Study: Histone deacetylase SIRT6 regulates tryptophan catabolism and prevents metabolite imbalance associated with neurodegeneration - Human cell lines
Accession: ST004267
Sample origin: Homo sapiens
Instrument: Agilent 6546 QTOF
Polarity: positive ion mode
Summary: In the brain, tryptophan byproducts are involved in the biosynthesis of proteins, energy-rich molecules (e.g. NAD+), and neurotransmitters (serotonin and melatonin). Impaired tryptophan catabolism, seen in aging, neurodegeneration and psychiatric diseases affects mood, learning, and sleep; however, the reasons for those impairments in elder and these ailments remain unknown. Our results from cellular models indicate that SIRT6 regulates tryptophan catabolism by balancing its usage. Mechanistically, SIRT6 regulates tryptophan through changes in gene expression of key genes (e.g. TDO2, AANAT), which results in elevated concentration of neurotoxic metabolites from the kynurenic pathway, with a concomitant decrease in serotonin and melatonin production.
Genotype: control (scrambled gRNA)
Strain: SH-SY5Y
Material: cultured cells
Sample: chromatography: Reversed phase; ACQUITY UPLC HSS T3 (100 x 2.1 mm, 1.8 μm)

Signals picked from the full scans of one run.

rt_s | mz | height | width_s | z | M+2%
204 | 153.138 | 3.6e4 | 6 | - | -
205 | 289.090 | 7.7e4 | 6 | - | -
205 | 166.290 | 5.8e4 | 10 | 3 | -
205 | 471.205 | 4.9e4 | 6 | - | -
205 | 449.223 | 4.8e4 | 6 | - | -
205 | 226.024 | 2.6e4 | 14 | - | -
205 | 258.109 | 2.5e4 | 21 | - | -
205 | 454.168 | 2.1e4 | 5 | - | -
205 | 250.038 | 1.7e4 | 13 | - | -
205 | 768.101 | 1.3e4 | 13 | - | -
205 | 233.078 | 1.3e4 | 8 | - | -
206 | 282.142 | 1.1e5 | 6 | 1 | -
206 | 195.122 | 1.0e5 | 6 | 1 | -
206 | 642.129 | 1.0e5 | 8 | 1 | 37
206 | 77.038 | 9.7e4 | 10 | 1 | -
206 | 150.059 | 6.2e4 | 35 | - | -
206 | 771.231 | 6.2e4 | 8 | 1 | -
206 | 534.190 | 6.2e4 | 9 | 1 | -
206 | 455.068 | 5.1e4 | 9 | 1 | 31
206 | 166.313 | 5.1e4 | 8 | - | -
206 | 891.070 | 4.9e4 | 11 | 1 | 13
206 | 829.189 | 4.8e4 | 8 | 1 | 39
206 | 746.118 | 4.8e4 | 11 | 1 | -
206 | 518.212 | 4.8e4 | 9 | 1 | 23
206 | 148.076 | 4.7e4 | 10 | - | -
206 | 550.162 | 4.3e4 | 8 | 1 | 29
206 | 297.180 | 4.0e4 | 10 | 1 | -
206 | 685.280 | 3.7e4 | 8 | 1 | -
206 | 572.144 | 3.4e4 | 8 | 1 | 25
206 | 375.128 | 3.3e4 | 10 | - | -
206 | 700.087 | 3.3e4 | 8 | 1 | 62
206 | 166.888 | 3.2e4 | 9 | - | -
206 | 121.077 | 3.2e4 | 10 | - | -
206 | 913.052 | 3.0e4 | 11 | 1 | -
206 | 166.863 | 3.0e4 | 9 | - | -
206 | 166.878 | 3.0e4 | 9 | - | -
206 | 166.846 | 2.9e4 | 8 | - | -
206 | 105.070 | 2.7e4 | 11 | - | -
206 | 166.839 | 2.6e4 | 8 | - | -
206 | 166.813 | 2.5e4 | 8 | - | -
206 | 93.070 | 2.5e4 | 11 | - | -
206 | 166.824 | 2.4e4 | 8 | - | -
206 | 189.080 | 2.4e4 | 10 | - | -
206 | 773.166 | 2.4e4 | 11 | - | -
206 | 935.034 | 2.2e4 | 11 | - | -
206 | 887.148 | 2.2e4 | 8 | 1 | 83
206 | 166.791 | 2.1e4 | 9 | - | -
206 | 298.116 | 2.1e4 | 5 | - | -
206 | 166.796 | 2.1e4 | 8 | - | -
206 | 121.065 | 2.1e4 | 11 | - | -
206 | 166.453 | 2.0e4 | 13 | - | -
206 | 556.171 | 2.0e4 | 9 | 1 | -
206 | 166.470 | 1.9e4 | 9 | - | -
206 | 649.070 | 1.9e4 | 11 | - | -
206 | 166.760 | 1.9e4 | 9 | - | -
206 | 166.574 | 1.9e4 | 10 | - | -
206 | 168.074 | 1.9e4 | 8 | - | -
206 | 167.339 | 1.8e4 | 8 | - | -
206 | 144.102 | 1.8e4 | 10 | - | -
206 | 168.050 | 1.8e4 | 8 | - | -
206 | 739.026 | 1.8e4 | 10 | - | -
206 | 368.131 | 1.8e4 | 11 | - | -
206 | 761.205 | 1.8e4 | 8 | 1 | -
206 | 167.373 | 1.8e4 | 9 | - | -
206 | 707.262 | 1.7e4 | 8 | - | -
206 | 513.028 | 1.6e4 | 9 | - | -
206 | 168.030 | 1.6e4 | 8 | - | -
206 | 166.539 | 1.5e4 | 11 | - | -
206 | 739.223 | 1.5e4 | 8 | - | -
206 | 167.999 | 1.5e4 | 8 | - | -
206 | 737.222 | 1.5e4 | 8 | - | -
206 | 594.126 | 1.4e4 | 8 | - | -
206 | 166.639 | 1.4e4 | 9 | - | -
206 | 167.970 | 1.4e4 | 8 | - | -
206 | 119.073 | 1.4e4 | 10 | - | -
206 | 166.557 | 1.4e4 | 9 | - | -
206 | 79.054 | 1.4e4 | 9 | - | -
206 | 166.662 | 1.4e4 | 9 | - | -
206 | 167.980 | 1.4e4 | 6 | - | -
206 | 781.186 | 1.3e4 | 8 | - | -
206 | 166.691 | 1.3e4 | 8 | - | -
206 | 490.641 | 1.3e4 | 6 | 2 | -
208 | 166.300 | 6.9e4 | 10 | 2 | -
208 | 295.128 | 5.2e4 | 18 | 1 | -
208 | 166.334 | 5.1e4 | 11 | - | -
208 | 166.352 | 3.7e4 | 10 | - | -
208 | 246.144 | 3.4e4 | 6 | - | -
208 | 613.152 | 3.2e4 | 10 | 2 | -
208 | 166.870 | 2.9e4 | 8 | - | -
208 | 387.121 | 2.5e4 | 6 | - | -
208 | 166.438 | 2.4e4 | 11 | - | -
208 | 166.777 | 2.2e4 | 8 | - | -
208 | 166.786 | 2.1e4 | 6 | - | -
208 | 266.010 | 1.9e4 | 13 | - | -
208 | 244.025 | 1.9e4 | 6 | - | -
208 | 268.126 | 1.8e4 | 6 | - | -
208 | 166.726 | 1.7e4 | 9 | - | -
208 | 433.087 | 1.4e4 | 11 | - | -
208 | 166.517 | 1.4e4 | 6 | - | -
208 | 166.607 | 1.3e4 | 10 | - | -
208 | 369.112 | 1.3e4 | 10 | - | -
208 | 540.194 | 1.3e4 | 9 | - | -
208 | 249.126 | 1.3e4 | 18 | - | -
208 | 167.459 | 1.3e4 | 9 | - | -
209 | 168.157 | 5.6e4 | 8 | - | -
209 | 146.165 | 4.8e4 | 29 | - | -
209 | 166.323 | 4.7e4 | 8 | - | -
209 | 166.368 | 4.1e4 | 10 | - | -
209 | 166.947 | 3.8e4 | 9 | - | -
209 | 167.078 | 3.3e4 | 14 | 2 | -
209 | 421.060 | 2.2e4 | 11 | - | -
209 | 185.032 | 2.2e4 | 13 | - | -
209 | 166.525 | 2.0e4 | 8 | - | -
209 | 166.489 | 1.8e4 | 11 | - | -
209 | 166.475 | 1.6e4 | 9 | - | -
209 | 166.753 | 1.5e4 | 9 | - | -
209 | 399.142 | 1.4e4 | 13 | - | -
210 | 118.094 | 2.9e4 | 10 | - | -
211 | 280.128 | 6.4e4 | 9 | 1 | -
211 | 725.992 | 3.8e4 | 14 | 1 | -
211 | 203.139 | 3.3e4 | 9 | - | -
211 | 302.110 | 1.6e4 | 8 | - | -
211 | 281.106 | 1.5e4 | 8 | - | -
213 | 774.156 | 2.0e4 | 6 | 1 | -
213 | 287.136 | 1.7e4 | 5 | - | -
214 | 138.031 | 7.8e4 | 6 | - | -
214 | 275.042 | 7.1e4 | 5 | - | -
214 | 231.170 | 3.7e4 | 6 | - | -
214 | 163.084 | 3.2e4 | 6 | - | -
214 | 476.227 | 2.5e4 | 8 | - | -
214 | 468.110 | 2.1e4 | 6 | - | -
214 | 101.072 | 2.1e4 | 8 | - | -
214 | 123.069 | 1.8e4 | 6 | - | -
214 | 190.045 | 1.6e4 | 6 | - | -
214 | 101.086 | 1.4e4 | 6 | - | -
214 | 796.136 | 1.4e4 | 8 | - | -
214 | 217.154 | 1.3e4 | 5 | - | -
215 | 281.050 | 6.9e4 | 6 | 1 | -
215 | 416.156 | 6.0e4 | 5 | - | -
215 | 251.077 | 5.7e4 | 6 | - | -
215 | 220.060 | 4.2e4 | 6 | - | -
215 | 273.059 | 3.6e4 | 6 | - | -
215 | 289.033 | 1.9e4 | 6 | - | -
216 | 174.112 | 8.9e4 | 8 | - | -
216 | 416.111 | 5.4e4 | 8 | 1 | -
216 | 392.181 | 2.8e4 | 5 | - | -
218 | 260.160 | 6.7e4 | 8 | 1 | -
218 | 192.065 | 4.6e4 | 8 | 1 | -
218 | 231.073 | 4.3e4 | 9 | - | -
218 | 227.102 | 2.5e4 | 6 | - | -
218 | 249.084 | 2.4e4 | 6 | - | -
218 | 285.051 | 2.3e4 | 6 | - | -
219 | 90.976 | 8.0e4 | 16 | - | -
219 | 134.045 | 2.7e4 | 174 | - | -
219 | 65.012 | 2.0e4 | 174 | - | -
219 | 243.074 | 1.4e4 | 6 | - | -
220 | 161.018 | 5.3e4 | 9 | - | -
220 | 206.138 | 4.0e4 | 6 | - | -
220 | 228.120 | 3.2e4 | 5 | - | -
220 | 185.077 | 2.8e4 | 8 | - | -
220 | 147.084 | 1.7e4 | 183 | - | -
220 | 308.121 | 1.6e4 | 11 | - | -
220 | 185.042 | 1.4e4 | 11 | - | -
221 | 80.948 | 9.7e4 | 11 | - | -
221 | 182.080 | 9.7e4 | 11 | 1 | -
221 | 160.097 | 4.9e4 | 6 | - | -
221 | 82.945 | 3.6e4 | 10 | - | -
221 | 307.083 | 2.9e4 | 15 | - | -
221 | 151.035 | 2.9e4 | 202 | - | -
221 | 106.050 | 2.2e4 | 175 | - | -
221 | 138.906 | 2.0e4 | 9 | - | -
221 | 421.174 | 1.6e4 | 9 | 1 | -
221 | 96.921 | 1.5e4 | 10 | - | -
221 | 140.903 | 1.3e4 | 9 | - | -
223 | 234.079 | 9.6e4 | 6 | 1 | -
223 | 172.956 | 3.1e4 | 13 | - | -
223 | 197.042 | 2.4e4 | 5 | - | -
223 | 243.649 | 2.3e4 | 9 | - | -
223 | 628.900 | 1.9e4 | 13 | - | -
223 | 152.107 | 1.9e4 | 5 | - | -
224 | 283.074 | 5.7e4 | 6 | - | -
224 | 401.189 | 5.2e4 | 4 | - | -
224 | 333.105 | 3.2e4 | 5 | - | -
224 | 187.094 | 1.8e4 | 8 | - | -
224 | 277.125 | 1.4e4 | 14 | - | -
224 | 194.048 | 1.3e4 | 5 | - | -
225 | 399.173 | 3.0e4 | 5 | - | -
225 | 324.037 | 1.5e4 | 11 | - | -
225 | 180.063 | 1.4e4 | 6 | - | -
225 | 429.159 | 1.4e4 | 9 | - | -
226 | 385.196 | 1.0e5 | 8 | 1 | -
226 | 59.049 | 7.2e4 | 6 | - | -
226 | 135.101 | 3.9e4 | 6 | - | -
226 | 117.091 | 3.7e4 | 6 | - | -
226 | 771.075 | 2.9e4 | 9 | 1 | -
226 | 152.128 | 2.4e4 | 6 | - | -
226 | 210.196 | 2.1e4 | 8 | - | -
226 | 142.561 | 1.7e4 | 8 | - | -
226 | 173.057 | 1.5e4 | 5 | - | -
228 | 150.049 | 1.1e5 | 9 | 2 | -
